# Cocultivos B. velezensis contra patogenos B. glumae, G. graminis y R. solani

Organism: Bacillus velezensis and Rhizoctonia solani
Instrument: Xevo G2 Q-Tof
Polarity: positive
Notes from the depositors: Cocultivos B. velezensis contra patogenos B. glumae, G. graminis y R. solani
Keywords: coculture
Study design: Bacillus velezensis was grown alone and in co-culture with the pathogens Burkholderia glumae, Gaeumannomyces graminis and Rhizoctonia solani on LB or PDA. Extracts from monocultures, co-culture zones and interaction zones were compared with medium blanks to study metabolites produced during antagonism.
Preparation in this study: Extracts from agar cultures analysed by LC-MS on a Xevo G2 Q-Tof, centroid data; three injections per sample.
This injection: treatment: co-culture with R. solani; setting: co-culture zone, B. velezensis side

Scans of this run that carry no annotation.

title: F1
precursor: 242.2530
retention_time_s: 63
masses: [70.069, 77.042, 88.080, 91.058, 93.074, 98.064, 103.058, 114.095, 120.083, 130.070, 131.047, 153.069, 154.075, 155.085]
heights: [47, 7, 42, 8, 7, 18, 22, 9, 100, 7, 5, 13, 26, 9]

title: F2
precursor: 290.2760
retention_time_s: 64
masses: [74.063, 88.079, 89.082, 118.090, 242.254, 243.257, 272.265, 290.277]
heights: [4, 100, 4, 12, 73, 12, 2, 3]

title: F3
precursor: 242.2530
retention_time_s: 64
masses: [70.069, 71.070, 81.074, 84.048, 88.080, 98.062, 99.002, 103.057, 120.084, 125.063, 153.069, 154.079, 168.079, 219.192]
heights: [26, 7, 8, 8, 34, 34, 18, 54, 100, 9, 13, 50, 7, 10]

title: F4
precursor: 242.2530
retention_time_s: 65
masses: [70.069, 71.076, 86.100, 91.057, 98.063, 103.057, 117.072, 120.084, 121.089, 125.076, 141.074, 153.068, 154.078, 172.119]
heights: [24, 6, 11, 10, 29, 37, 6, 100, 8, 7, 13, 15, 42, 10]

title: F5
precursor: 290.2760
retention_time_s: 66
masses: [70.067, 74.065, 88.079, 89.084, 118.090, 122.085, 211.227, 242.254, 243.257, 272.266, 290.278]
heights: [1, 3, 100, 2, 14, 2, 1, 75, 12, 2, 1]

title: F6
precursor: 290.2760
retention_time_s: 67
masses: [74.063, 88.079, 89.082, 104.075, 118.089, 242.254, 243.257, 290.279]
heights: [4, 100, 3, 1, 12, 73, 9, 3]

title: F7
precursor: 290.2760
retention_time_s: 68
masses: [74.063, 88.079, 89.083, 91.056, 117.072, 118.090, 119.090, 122.085, 242.254, 243.256, 244.265, 272.261, 290.277]
heights: [4, 100, 4, 2, 1, 11, 2, 1, 67, 8, 1, 2, 3]

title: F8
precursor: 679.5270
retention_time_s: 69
masses: [100.115, 139.091, 182.159, 209.170, 210.154, 211.160, 228.161, 309.259, 326.285, 336.233, 435.342, 452.364, 661.506, 679.525]
heights: [34, 7, 23, 73, 96, 9, 9, 8, 12, 13, 14, 15, 17, 100]

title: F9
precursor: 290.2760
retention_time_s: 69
masses: [88.079, 91.057, 118.089, 119.086, 119.099, 121.102, 128.062, 141.076, 179.091, 183.104, 228.237, 242.253, 243.225, 243.254]
heights: [100, 5, 16, 3, 3, 3, 6, 6, 6, 4, 3, 89, 3, 9]

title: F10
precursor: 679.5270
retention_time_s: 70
masses: [100.116, 182.158, 209.171, 210.156, 211.159, 226.196, 326.290, 336.234, 337.233, 343.310, 436.337, 452.367, 661.516, 679.525]
heights: [27, 18, 67, 100, 8, 14, 9, 27, 9, 8, 9, 11, 14, 83]

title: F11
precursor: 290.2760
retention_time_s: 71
masses: [84.047, 88.079, 89.083, 91.057, 93.070, 103.053, 104.070, 124.079, 146.095, 165.075, 168.101, 170.112, 242.254, 245.123]
heights: [9, 100, 11, 21, 7, 7, 7, 8, 9, 17, 9, 8, 83, 12]

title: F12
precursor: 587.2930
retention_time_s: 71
masses: [185.045, 203.058, 259.046, 259.106, 311.102, 313.184, 363.193, 363.212, 407.227, 408.225, 409.241, 507.140, 516.770, 587.294]
heights: [9, 15, 10, 11, 19, 12, 17, 11, 100, 25, 37, 13, 16, 81]

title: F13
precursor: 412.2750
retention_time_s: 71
masses: [126.952, 128.035, 135.043, 142.050, 149.129, 154.095, 161.101, 166.102, 174.973, 185.973, 311.197, 333.267, 350.271, 412.276]
heights: [62, 67, 46, 56, 68, 46, 68, 54, 68, 86, 62, 53, 100, 67]

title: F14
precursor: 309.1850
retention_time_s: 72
masses: [81.077, 110.111, 114.040, 130.055, 149.020, 196.096, 207.880, 209.879, 210.879, 227.891, 228.879, 245.896, 250.905, 268.913]
heights: [3, 2, 6, 3, 2, 3, 8, 100, 23, 37, 4, 3, 12, 2]

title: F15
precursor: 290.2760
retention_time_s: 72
masses: [81.069, 84.044, 88.079, 91.061, 95.088, 119.093, 130.077, 141.070, 143.087, 155.090, 165.077, 242.251, 243.258, 272.281]
heights: [9, 10, 100, 12, 10, 8, 11, 9, 8, 8, 8, 80, 28, 10]

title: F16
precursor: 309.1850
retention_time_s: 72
masses: [90.056, 120.080, 160.076, 192.875, 196.097, 198.156, 209.879, 210.884, 211.877, 227.889, 228.902, 229.890, 245.902, 250.901]
heights: [2, 5, 3, 7, 4, 4, 100, 20, 7, 40, 4, 4, 6, 4]

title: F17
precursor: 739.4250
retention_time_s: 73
masses: [115.090, 136.079, 198.130, 226.123, 231.108, 232.145, 234.129, 244.139, 249.164, 260.140, 268.269, 344.174, 620.320, 675.442]
heights: [38, 100, 33, 94, 24, 31, 22, 29, 47, 24, 46, 22, 45, 23]

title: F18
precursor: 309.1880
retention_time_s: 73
masses: [71.089, 71.933, 178.086, 192.873, 196.097, 206.088, 209.879, 210.877, 211.888, 226.038, 227.890, 229.879, 248.899, 250.905]
heights: [4, 4, 2, 6, 2, 2, 100, 14, 2, 4, 25, 7, 3, 5]

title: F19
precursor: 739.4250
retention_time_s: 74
masses: [70.068, 84.047, 86.100, 102.057, 115.090, 119.054, 136.080, 181.100, 226.124, 231.102, 246.130, 249.165, 278.155, 675.443]
heights: [41, 37, 23, 32, 100, 13, 91, 14, 72, 17, 17, 33, 16, 15]

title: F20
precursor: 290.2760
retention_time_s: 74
masses: [69.073, 88.080, 91.057, 105.073, 109.069, 115.057, 117.060, 117.075, 118.086, 128.066, 132.051, 135.091, 146.063, 242.254]
heights: [10, 67, 19, 9, 11, 9, 17, 23, 14, 12, 12, 11, 9, 100]

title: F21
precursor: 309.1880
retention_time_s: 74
masses: [81.073, 90.055, 93.070, 137.053, 165.083, 192.871, 198.148, 209.878, 210.882, 211.881, 227.889, 228.897, 245.902, 250.908]
heights: [3, 2, 3, 2, 2, 2, 2, 100, 18, 6, 30, 8, 6, 6]

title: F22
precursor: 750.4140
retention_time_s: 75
masses: [70.069, 84.047, 102.056, 115.089, 136.080, 226.126, 291.157, 388.159, 414.916, 485.234, 529.251, 534.361, 535.359, 567.297]
heights: [44, 73, 67, 100, 70, 12, 16, 11, 18, 12, 13, 15, 20, 25]

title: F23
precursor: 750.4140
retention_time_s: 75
masses: [70.070, 84.048, 102.059, 115.089, 136.079, 454.222, 496.254, 528.260, 529.263, 535.361, 567.294, 730.341, 731.366, 742.408]
heights: [14, 44, 71, 100, 34, 8, 9, 25, 11, 16, 27, 12, 15, 11]

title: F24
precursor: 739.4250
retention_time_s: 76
masses: [115.091, 136.080, 181.102, 198.130, 203.109, 226.123, 231.102, 246.126, 249.165, 268.271, 370.296, 389.188, 620.321, 675.434]
heights: [41, 100, 16, 15, 14, 75, 18, 16, 43, 16, 14, 14, 21, 14]

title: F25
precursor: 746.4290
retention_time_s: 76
masses: [70.069, 84.047, 86.100, 102.058, 115.090, 136.079, 198.127, 226.122, 231.101, 249.163, 254.254, 389.186, 412.234, 620.321]
heights: [45, 46, 20, 35, 100, 87, 16, 68, 11, 15, 26, 12, 11, 17]

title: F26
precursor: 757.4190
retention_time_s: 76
masses: [70.067, 84.048, 102.060, 115.092, 136.080, 147.083, 180.073, 198.128, 226.127, 520.250, 590.267, 595.330, 612.790, 633.314]
heights: [23, 67, 100, 81, 26, 14, 14, 14, 48, 20, 17, 20, 18, 14]

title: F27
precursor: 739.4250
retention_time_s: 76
masses: [70.069, 84.049, 86.099, 91.056, 102.058, 115.090, 136.080, 198.126, 226.126, 231.104, 247.113, 249.166, 389.179, 675.448]
heights: [35, 37, 20, 17, 27, 86, 100, 15, 72, 18, 21, 23, 13, 18]

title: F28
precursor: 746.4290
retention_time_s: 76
masses: [70.068, 84.047, 86.101, 102.059, 115.089, 136.079, 226.123, 231.107, 247.113, 249.165, 254.257, 389.187, 412.233, 523.271]
heights: [42, 29, 16, 45, 100, 75, 71, 12, 23, 21, 21, 12, 19, 15]

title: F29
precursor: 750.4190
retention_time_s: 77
masses: [70.068, 84.048, 102.057, 115.090, 136.079, 268.273, 382.250, 454.210, 464.080, 528.259, 529.769, 567.298, 665.342, 684.298]
heights: [50, 66, 90, 100, 65, 52, 18, 19, 18, 18, 28, 24, 17, 24]

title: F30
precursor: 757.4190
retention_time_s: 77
masses: [70.070, 84.047, 97.101, 100.961, 102.060, 115.090, 136.078, 145.106, 182.122, 239.147, 246.124, 254.257, 389.218, 595.331]
heights: [22, 55, 14, 17, 35, 100, 30, 20, 16, 21, 22, 25, 29, 26]

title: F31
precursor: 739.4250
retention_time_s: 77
masses: [70.068, 84.048, 86.101, 91.060, 102.060, 115.090, 136.079, 202.092, 226.122, 231.104, 249.165, 389.188, 523.268, 620.314]
heights: [25, 30, 19, 12, 43, 100, 86, 20, 54, 24, 24, 31, 14, 16]

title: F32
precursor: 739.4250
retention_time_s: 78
masses: [70.069, 84.049, 102.059, 115.090, 136.081, 137.084, 157.103, 203.107, 226.126, 249.162, 255.135, 268.267, 398.295, 438.236]
heights: [54, 32, 34, 100, 69, 18, 30, 19, 65, 22, 26, 25, 21, 18]

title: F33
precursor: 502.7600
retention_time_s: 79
masses: [84.047, 87.060, 91.057, 107.053, 119.056, 136.081, 139.052, 157.073, 171.083, 184.209, 185.216, 188.073, 210.226, 240.097]
heights: [13, 13, 22, 28, 24, 100, 16, 11, 14, 66, 12, 15, 13, 13]

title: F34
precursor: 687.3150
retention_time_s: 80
masses: [203.061, 301.062, 303.076, 389.218, 391.233, 392.236, 407.227, 408.229, 409.237, 569.281, 570.280, 669.288, 670.300, 687.310]
heights: [7, 10, 100, 19, 10, 6, 53, 16, 17, 34, 9, 12, 11, 27]

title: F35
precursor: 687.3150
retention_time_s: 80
masses: [203.059, 241.082, 303.076, 389.217, 390.223, 391.234, 407.228, 408.229, 409.238, 569.279, 570.295, 669.295, 670.298, 687.318]
heights: [14, 6, 100, 19, 6, 25, 56, 9, 16, 60, 15, 12, 6, 29]

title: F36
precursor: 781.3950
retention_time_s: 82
masses: [115.092, 316.145, 328.152, 476.235, 477.225, 478.248, 600.282, 617.309, 618.294, 619.343, 690.331, 737.417, 763.395, 781.401]
heights: [4, 4, 6, 46, 5, 4, 4, 5, 4, 4, 4, 4, 3, 100]

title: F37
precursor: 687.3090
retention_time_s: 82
masses: [303.065, 303.081, 389.220, 391.220, 407.227, 408.236, 409.238, 413.191, 522.183, 569.280, 570.266, 570.308, 669.296, 687.313]
heights: [31, 29, 19, 16, 100, 11, 12, 8, 9, 74, 8, 10, 30, 33]

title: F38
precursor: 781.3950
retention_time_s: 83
masses: [132.047, 164.070, 185.132, 328.160, 368.170, 476.205, 476.232, 477.238, 600.299, 601.291, 619.351, 720.394, 737.425, 781.399]
heights: [4, 5, 10, 8, 4, 9, 55, 16, 5, 9, 5, 4, 5, 100]

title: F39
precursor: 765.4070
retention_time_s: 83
masses: [380.225, 450.216, 451.218, 492.228, 540.298, 541.303, 542.280, 543.283, 544.278, 584.300, 673.343, 674.345, 747.390, 765.401]
heights: [5, 36, 6, 8, 5, 4, 100, 25, 3, 3, 17, 8, 6, 48]

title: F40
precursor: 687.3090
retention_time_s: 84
masses: [203.047, 203.059, 212.201, 303.077, 382.172, 389.216, 392.229, 407.224, 408.228, 551.283, 569.287, 570.283, 571.284, 687.309]
heights: [10, 21, 6, 38, 9, 25, 18, 28, 15, 7, 100, 45, 6, 31]

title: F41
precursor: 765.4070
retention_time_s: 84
masses: [380.230, 432.204, 448.237, 450.220, 451.221, 492.231, 540.301, 542.283, 543.283, 584.296, 673.344, 674.350, 747.390, 765.407]
heights: [8, 3, 4, 35, 5, 9, 4, 100, 23, 4, 16, 6, 4, 44]

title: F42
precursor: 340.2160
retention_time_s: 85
masses: [84.046, 93.074, 95.091, 100.104, 100.115, 112.045, 115.061, 128.034, 131.085, 142.076, 194.113, 210.872, 234.198, 260.208]
heights: [32, 36, 37, 38, 100, 73, 45, 40, 88, 63, 46, 48, 83, 51]

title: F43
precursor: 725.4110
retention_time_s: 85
masses: [131.089, 136.115, 143.091, 145.104, 155.089, 169.104, 182.120, 188.118, 209.139, 223.154, 234.117, 251.154, 286.149, 306.180]
heights: [31, 47, 63, 48, 33, 63, 100, 41, 36, 56, 40, 62, 34, 36]

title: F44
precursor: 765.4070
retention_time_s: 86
masses: [380.225, 448.237, 450.217, 451.221, 492.227, 540.300, 542.281, 543.284, 544.289, 584.291, 673.339, 674.339, 747.392, 765.404]
heights: [7, 3, 43, 6, 6, 5, 100, 26, 3, 4, 20, 6, 4, 50]

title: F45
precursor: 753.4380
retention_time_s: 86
masses: [70.069, 84.048, 86.099, 102.059, 115.090, 136.079, 169.135, 198.130, 203.105, 226.125, 247.118, 249.165, 389.189, 620.315]
heights: [37, 37, 16, 40, 100, 88, 23, 17, 12, 71, 16, 30, 17, 12]

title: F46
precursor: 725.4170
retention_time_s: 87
masses: [105.074, 121.068, 131.090, 136.117, 143.088, 145.104, 160.075, 182.120, 183.122, 223.152, 234.118, 251.153, 260.137, 432.259]
heights: [46, 27, 27, 70, 54, 42, 27, 100, 28, 64, 42, 56, 40, 35]

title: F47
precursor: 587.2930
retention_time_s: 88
masses: [147.041, 190.118, 203.059, 217.124, 243.101, 313.188, 355.178, 407.222, 409.246, 410.264, 421.154, 425.242, 426.247, 587.292]
heights: [6, 10, 10, 7, 5, 18, 6, 32, 16, 5, 21, 5, 8, 100]

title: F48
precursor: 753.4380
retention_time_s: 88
masses: [70.068, 84.048, 86.098, 102.058, 115.089, 136.079, 198.129, 226.125, 247.113, 249.166, 268.268, 389.187, 523.263, 620.317]
heights: [43, 31, 29, 42, 100, 78, 32, 97, 18, 22, 20, 13, 13, 15]

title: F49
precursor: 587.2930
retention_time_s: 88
masses: [158.059, 203.056, 259.095, 313.187, 314.175, 337.179, 403.118, 407.215, 407.243, 408.231, 421.160, 425.247, 471.211, 587.291]
heights: [4, 13, 8, 27, 10, 5, 8, 8, 5, 10, 36, 4, 5, 100]

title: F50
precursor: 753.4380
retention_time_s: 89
masses: [70.068, 84.048, 86.098, 102.058, 115.090, 136.080, 169.139, 226.125, 231.102, 247.112, 249.166, 268.265, 389.185, 675.454]
heights: [29, 44, 19, 44, 100, 84, 19, 73, 17, 21, 41, 13, 14, 12]

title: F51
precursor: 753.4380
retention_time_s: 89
masses: [70.069, 84.048, 102.058, 115.090, 129.073, 136.079, 169.139, 198.130, 226.123, 247.109, 249.163, 251.243, 268.270, 389.189]
heights: [61, 50, 47, 100, 19, 87, 19, 32, 55, 19, 22, 18, 18, 19]

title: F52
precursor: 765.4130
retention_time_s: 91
masses: [115.090, 380.229, 450.218, 451.221, 540.306, 542.285, 543.284, 544.296, 584.291, 585.338, 673.301, 673.351, 674.348, 765.404]
heights: [4, 8, 32, 7, 5, 100, 23, 7, 4, 4, 3, 14, 5, 50]

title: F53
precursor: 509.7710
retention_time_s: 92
masses: [91.056, 101.117, 107.052, 111.047, 136.082, 152.142, 170.158, 171.163, 198.155, 198.227, 199.228, 209.169, 210.154, 314.289]
heights: [5, 5, 8, 6, 27, 6, 100, 15, 53, 23, 6, 15, 31, 12]

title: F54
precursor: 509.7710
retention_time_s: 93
masses: [100.117, 102.053, 107.048, 111.052, 136.080, 157.058, 170.159, 182.162, 198.153, 198.223, 199.232, 210.155, 314.288, 449.170]
heights: [12, 21, 19, 11, 37, 10, 100, 24, 75, 60, 10, 36, 11, 10]

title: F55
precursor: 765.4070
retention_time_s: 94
masses: [185.043, 316.142, 435.224, 448.243, 450.214, 451.217, 542.281, 543.279, 558.285, 584.300, 587.348, 673.340, 674.334, 765.406]
heights: [5, 9, 6, 6, 23, 13, 100, 29, 5, 10, 5, 18, 7, 56]

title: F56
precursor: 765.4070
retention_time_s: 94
masses: [380.216, 381.236, 448.227, 450.221, 451.220, 492.230, 542.283, 543.267, 543.295, 544.306, 645.369, 673.343, 674.352, 765.408]
heights: [5, 5, 6, 41, 5, 6, 100, 7, 26, 5, 5, 26, 10, 50]

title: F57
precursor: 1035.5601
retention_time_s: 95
masses: [136.079, 198.227, 217.085, 299.270, 341.285, 355.286, 373.140, 456.321, 459.156, 476.179, 497.347, 571.208, 615.212, 682.256]
heights: [44, 100, 17, 22, 25, 16, 18, 16, 22, 29, 15, 18, 17, 24]

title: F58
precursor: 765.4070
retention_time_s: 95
masses: [186.050, 380.223, 448.248, 450.219, 451.219, 492.218, 540.307, 542.284, 543.287, 545.318, 584.285, 673.345, 747.403, 765.405]
heights: [5, 7, 4, 35, 14, 9, 4, 100, 22, 4, 3, 16, 8, 49]

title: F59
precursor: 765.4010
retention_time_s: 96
masses: [288.163, 380.227, 448.235, 450.217, 540.296, 542.282, 543.283, 584.304, 603.348, 673.341, 674.341, 747.398, 748.406, 765.405]
heights: [5, 7, 5, 43, 12, 100, 21, 3, 4, 20, 7, 4, 5, 49]

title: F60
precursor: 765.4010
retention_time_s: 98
masses: [185.046, 380.227, 449.248, 450.221, 451.216, 511.295, 540.299, 542.282, 543.287, 544.297, 584.294, 673.343, 747.401, 765.403]
heights: [5, 7, 5, 38, 8, 4, 5, 100, 22, 6, 5, 20, 5, 55]

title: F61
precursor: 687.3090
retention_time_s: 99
masses: [183.032, 243.108, 301.063, 303.074, 304.077, 329.193, 389.214, 407.228, 408.234, 409.245, 425.238, 521.171, 569.278, 687.307]
heights: [11, 15, 20, 92, 10, 8, 12, 84, 25, 27, 18, 40, 11, 100]

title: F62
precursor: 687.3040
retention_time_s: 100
masses: [198.061, 241.091, 301.061, 303.074, 304.071, 313.183, 407.228, 408.228, 409.244, 410.250, 521.187, 569.270, 669.285, 687.310]
heights: [7, 10, 13, 51, 10, 7, 36, 16, 40, 10, 8, 11, 8, 100]

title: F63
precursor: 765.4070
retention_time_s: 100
masses: [186.053, 218.113, 313.141, 356.194, 422.227, 448.231, 450.216, 451.221, 540.302, 542.281, 543.289, 603.368, 673.340, 765.404]
heights: [8, 6, 8, 6, 8, 11, 43, 11, 13, 100, 41, 6, 28, 85]

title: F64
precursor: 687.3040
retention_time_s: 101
masses: [241.087, 243.104, 250.138, 280.187, 303.074, 304.078, 351.092, 407.222, 408.229, 409.235, 410.251, 425.235, 521.185, 669.308]
heights: [13, 28, 22, 12, 100, 14, 11, 68, 24, 33, 11, 24, 11, 16]

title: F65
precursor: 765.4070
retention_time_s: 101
masses: [285.152, 432.197, 450.219, 542.283, 543.281, 544.290, 570.295, 584.276, 673.327, 673.361, 747.384, 748.399, 749.389, 765.400]
heights: [6, 9, 52, 100, 10, 7, 9, 6, 14, 10, 9, 8, 16, 25]

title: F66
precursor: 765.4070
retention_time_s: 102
masses: [186.045, 381.230, 448.230, 450.210, 492.223, 512.246, 542.282, 543.279, 544.294, 590.353, 673.341, 674.347, 749.392, 765.401]
heights: [14, 11, 11, 41, 9, 25, 100, 28, 18, 25, 18, 13, 21, 68]

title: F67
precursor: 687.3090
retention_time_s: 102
masses: [91.060, 169.042, 215.117, 241.092, 301.039, 301.060, 303.074, 407.227, 407.242, 408.222, 409.241, 570.293, 575.268, 687.308]
heights: [8, 12, 8, 8, 29, 25, 44, 9, 8, 15, 30, 9, 9, 100]

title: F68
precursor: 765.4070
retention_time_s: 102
masses: [284.166, 318.141, 380.223, 389.265, 450.209, 502.457, 540.297, 542.273, 542.363, 543.285, 585.322, 673.328, 673.366, 765.408]
heights: [9, 7, 49, 13, 18, 7, 9, 100, 7, 67, 12, 9, 21, 54]

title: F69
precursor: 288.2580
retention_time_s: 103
masses: [67.059, 70.065, 74.056, 74.066, 88.041, 88.078, 89.079, 106.090, 143.087, 147.117, 161.870, 198.230, 205.969, 242.257]
heights: [3, 3, 12, 7, 3, 100, 2, 4, 5, 4, 3, 3, 3, 13]

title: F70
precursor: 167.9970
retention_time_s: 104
masses: [77.042, 90.037, 91.044, 108.006, 109.012, 110.001, 110.022, 111.012, 124.025, 134.009, 135.017, 136.026, 138.022, 167.999]
heights: [2, 3, 3, 22, 42, 4, 13, 2, 20, 7, 100, 38, 8, 14]

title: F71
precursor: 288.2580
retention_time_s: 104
masses: [74.063, 85.103, 88.079, 89.084, 116.075, 117.080, 126.050, 128.068, 131.078, 176.114, 180.923, 202.081, 242.257, 268.072]
heights: [14, 4, 100, 20, 8, 5, 6, 5, 5, 7, 22, 5, 15, 5]

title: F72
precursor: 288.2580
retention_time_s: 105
masses: [88.079, 91.060, 115.063, 128.062, 131.092, 135.120, 136.079, 136.142, 146.098, 182.095, 185.075, 185.102, 231.125, 243.256]
heights: [100, 9, 6, 4, 5, 11, 5, 6, 4, 5, 13, 7, 4, 8]

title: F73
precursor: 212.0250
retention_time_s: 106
masses: [92.053, 108.007, 109.014, 110.023, 122.009, 124.026, 135.018, 136.025, 137.018, 165.983, 166.986, 167.998, 169.000, 169.992]
heights: [10, 10, 18, 5, 5, 13, 57, 35, 3, 15, 3, 100, 5, 7]

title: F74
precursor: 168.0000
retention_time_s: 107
masses: [65.042, 77.041, 80.053, 90.036, 91.043, 92.051, 108.006, 109.014, 110.021, 124.025, 134.011, 135.018, 136.024, 167.998]
heights: [5, 11, 7, 5, 4, 10, 22, 33, 10, 18, 5, 100, 31, 20]

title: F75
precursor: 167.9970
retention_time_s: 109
masses: [65.041, 77.041, 80.054, 90.038, 106.994, 107.994, 108.007, 109.014, 110.023, 124.026, 134.010, 135.018, 136.024, 137.014]
heights: [4, 11, 11, 7, 4, 4, 19, 27, 16, 24, 8, 100, 39, 6]

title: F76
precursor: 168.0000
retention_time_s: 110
masses: [77.044, 80.048, 91.046, 92.049, 97.015, 108.002, 109.015, 110.024, 124.026, 134.008, 135.016, 136.027, 141.080, 168.002]
heights: [15, 9, 20, 19, 11, 20, 43, 17, 41, 18, 100, 71, 24, 40]

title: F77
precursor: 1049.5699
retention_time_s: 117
masses: [212.242, 217.083, 278.116, 306.236, 367.169, 368.300, 372.128, 424.325, 456.163, 520.370, 521.357, 623.343, 870.460, 979.518]
heights: [100, 28, 22, 25, 37, 26, 31, 36, 26, 29, 31, 23, 45, 42]

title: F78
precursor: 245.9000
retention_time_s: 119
masses: [104.939, 124.089, 132.907, 134.134, 137.113, 140.052, 148.094, 149.910, 162.914, 167.930, 178.083, 178.967, 204.105, 230.156]
heights: [6, 37, 19, 5, 6, 5, 6, 100, 6, 46, 6, 6, 6, 6]

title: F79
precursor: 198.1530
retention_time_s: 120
masses: [72.941, 74.100, 89.948, 97.972, 114.088, 116.982, 119.063, 129.068, 138.956, 139.955, 140.069, 158.107, 158.960, 175.036]
heights: [13, 8, 7, 7, 6, 7, 5, 5, 100, 18, 8, 5, 7, 15]

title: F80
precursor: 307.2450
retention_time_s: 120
masses: [109.063, 150.913, 165.971, 192.879, 207.885, 208.881, 209.879, 210.880, 211.883, 227.890, 245.901, 246.902, 250.904, 268.918]
heights: [7, 2, 3, 9, 5, 1, 100, 20, 2, 31, 2, 2, 2, 4]

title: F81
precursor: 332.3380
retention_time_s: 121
masses: [58.066, 81.074, 91.058, 129.067, 139.081, 166.117, 170.107, 197.962, 198.925, 240.272, 258.902, 259.071, 276.883, 276.909]
heights: [3, 3, 100, 9, 3, 4, 3, 3, 5, 11, 18, 3, 4, 9]

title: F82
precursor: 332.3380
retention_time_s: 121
masses: [58.072, 79.058, 91.057, 92.063, 116.060, 129.070, 157.104, 183.106, 240.273, 241.282, 250.185, 258.905, 276.908, 278.895]
heights: [3, 4, 100, 6, 4, 3, 3, 4, 30, 8, 4, 5, 12, 3]

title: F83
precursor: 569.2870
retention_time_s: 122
masses: [120.084, 185.053, 198.157, 201.050, 203.048, 213.096, 291.145, 379.187, 380.179, 389.240, 391.234, 392.236, 487.769, 569.280]
heights: [8, 10, 10, 17, 6, 8, 7, 16, 7, 6, 28, 10, 7, 100]

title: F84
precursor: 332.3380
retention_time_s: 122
masses: [88.078, 91.058, 92.062, 93.076, 97.103, 105.066, 107.074, 159.120, 184.073, 199.837, 240.273, 242.133, 251.169, 258.909]
heights: [4, 100, 8, 4, 4, 16, 5, 4, 5, 4, 16, 7, 4, 20]

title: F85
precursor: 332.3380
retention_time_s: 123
masses: [88.082, 91.057, 92.060, 118.087, 120.086, 130.971, 169.105, 240.273, 240.896, 242.285, 258.893, 258.909, 276.907, 284.292]
heights: [4, 100, 11, 3, 3, 3, 3, 13, 3, 3, 13, 6, 17, 3]

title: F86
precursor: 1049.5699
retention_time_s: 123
masses: [136.083, 137.071, 212.245, 236.074, 237.224, 278.116, 368.298, 399.133, 407.318, 424.323, 465.189, 520.382, 548.352, 715.394]
heights: [36, 29, 100, 39, 27, 30, 24, 28, 30, 28, 19, 35, 22, 25]

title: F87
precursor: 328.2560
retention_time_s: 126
masses: [60.049, 79.055, 81.074, 88.042, 93.071, 95.088, 106.053, 183.061, 209.879, 210.880, 211.874, 227.892, 228.886, 245.901]
heights: [7, 3, 11, 11, 9, 8, 30, 4, 100, 15, 5, 38, 5, 5]

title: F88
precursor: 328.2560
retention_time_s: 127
masses: [81.072, 88.044, 91.058, 93.072, 95.089, 106.054, 109.104, 123.122, 209.880, 210.879, 211.878, 227.890, 228.891, 245.911]
heights: [12, 18, 8, 5, 8, 22, 9, 7, 100, 26, 10, 48, 6, 5]

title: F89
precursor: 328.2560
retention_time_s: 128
masses: [77.042, 81.073, 88.044, 91.057, 93.074, 95.087, 106.053, 209.879, 210.884, 211.874, 227.888, 228.889, 245.903, 246.194]
heights: [5, 17, 8, 6, 9, 7, 37, 100, 9, 9, 47, 9, 7, 5]

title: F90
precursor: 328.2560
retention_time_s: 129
masses: [60.050, 81.072, 93.073, 95.088, 106.052, 109.102, 123.118, 209.878, 210.877, 211.879, 227.889, 228.886, 229.887, 245.899]
heights: [4, 4, 3, 7, 29, 3, 9, 100, 8, 5, 50, 8, 5, 5]

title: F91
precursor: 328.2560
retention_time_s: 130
masses: [88.044, 91.059, 93.072, 95.088, 105.076, 106.052, 209.879, 210.879, 211.877, 226.942, 227.889, 228.885, 245.899, 270.287]
heights: [4, 3, 2, 3, 3, 12, 100, 13, 5, 3, 48, 4, 10, 2]
